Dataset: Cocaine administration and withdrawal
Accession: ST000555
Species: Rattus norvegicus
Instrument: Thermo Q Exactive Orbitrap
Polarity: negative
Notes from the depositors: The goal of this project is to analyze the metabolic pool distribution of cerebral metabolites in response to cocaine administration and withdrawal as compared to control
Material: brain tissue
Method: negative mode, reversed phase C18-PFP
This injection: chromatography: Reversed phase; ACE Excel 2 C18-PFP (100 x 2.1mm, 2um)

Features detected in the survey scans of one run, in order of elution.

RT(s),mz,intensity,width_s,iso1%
139,864.5,7.0e3,2,-
139,397.2,6.7e3,3,-
140,328.1,9.7e3,1,-
140,847.1,8.9e3,3,-
140,506.2,7.7e3,2,-
140,907.2,7.5e3,2,-
140,720.4,6.9e3,7,-
140,507.2,6.3e3,2,49
140,680.1,5.8e3,2,-
140,550.3,3.2e4,2,31
140,299.1,1.3e4,2,29
140,287.1,7.1e3,3,-
140,553.1,6.4e3,11,-
141,358.1,1.8e4,2,-
141,617.0,1.1e4,2,42
141,398.2,1.0e4,2,-
141,253.1,7.5e3,2,-
141,717.1,7.4e3,3,46
141,694.1,6.5e3,2,42
141,258.1,2.5e4,2,20
141,233.1,2.0e4,2,-
141,715.2,1.5e4,3,27
141,244.1,6.7e3,4,-
141,668.2,6.3e3,3,-
142,477.2,9.7e3,1,-
142,418.3,7.2e3,3,-
142,949.8,9.8e3,3,-
142,707.1,8.5e3,2,-
142,737.2,7.9e3,3,-
142,666.2,7.4e3,3,63
143,373.1,1.2e4,5,-
143,972.1,9.4e3,4,54
143,730.0,6.9e3,6,-
143,892.3,6.9e3,2,74
143,776.3,6.4e3,5,69
143,248.0,3.3e4,2,-
143,326.1,2.1e4,4,-
143,468.1,1.3e4,2,-
143,719.2,1.2e4,3,-
143,729.4,1.1e4,6,-
143,950.3,1.1e4,3,67
143,394.1,6.4e3,3,-
143,801.7,2.7e4,4,32
143,766.5,1.5e4,3,20
143,272.1,1.2e4,2,-
143,330.2,9.0e3,2,-
143,204.1,8.9e3,2,-
143,825.0,5.8e3,4,-
143,960.7,5.8e3,5,-
144,325.2,9.0e3,2,-
144,648.1,9.0e3,3,-
144,310.2,8.9e3,2,-
144,805.2,7.6e3,2,-
144,828.1,7.0e3,4,-
144,535.3,5.7e3,3,48
144,354.2,2.0e4,2,18
144,458.2,1.4e4,2,45
144,572.2,1.3e4,3,44
144,383.2,8.5e3,2,-
144,466.2,8.3e3,2,-
144,222.1,6.4e3,2,-
144,793.8,6.2e3,3,-
144,213.2,6.1e3,21,-
144,178.1,6.1e3,2,-
145,801.3,2.3e4,2,-
145,947.9,1.3e4,3,-
145,740.2,6.0e3,7,-
145,813.3,5.7e3,5,-
145,269.1,3.2e4,2,21
145,729.0,1.8e4,4,-
145,815.6,9.0e3,2,-
145,625.3,7.2e3,2,-
145,863.3,6.3e3,1,-
145,397.3,5.7e3,3,-
146,463.2,2.7e4,2,25
146,370.2,1.4e4,2,-
146,920.6,7.4e3,2,-
146,812.5,6.3e3,5,-
146,260.1,2.9e4,2,-
146,952.6,9.9e3,2,-
146,583.0,8.7e3,2,-
146,919.6,6.7e3,4,-
147,327.1,1.4e4,2,-
147,373.2,1.1e4,2,-
147,314.2,7.5e3,2,-
147,580.2,7.5e3,2,38
147,192.0,3.6e4,2,14
147,890.8,1.4e4,2,49
147,831.4,1.0e4,2,-
147,288.1,8.8e3,2,-
147,449.0,6.7e3,2,-
147,833.5,6.0e3,6,79
148,261.1,9.2e3,3,-
148,223.3,8.9e3,3,-
148,904.1,7.9e3,3,-
148,869.0,6.5e3,1,-
148,956.0,6.4e3,11,-
148,901.7,5.9e3,3,50
148,275.1,2.5e4,2,-
148,468.1,8.4e3,2,-
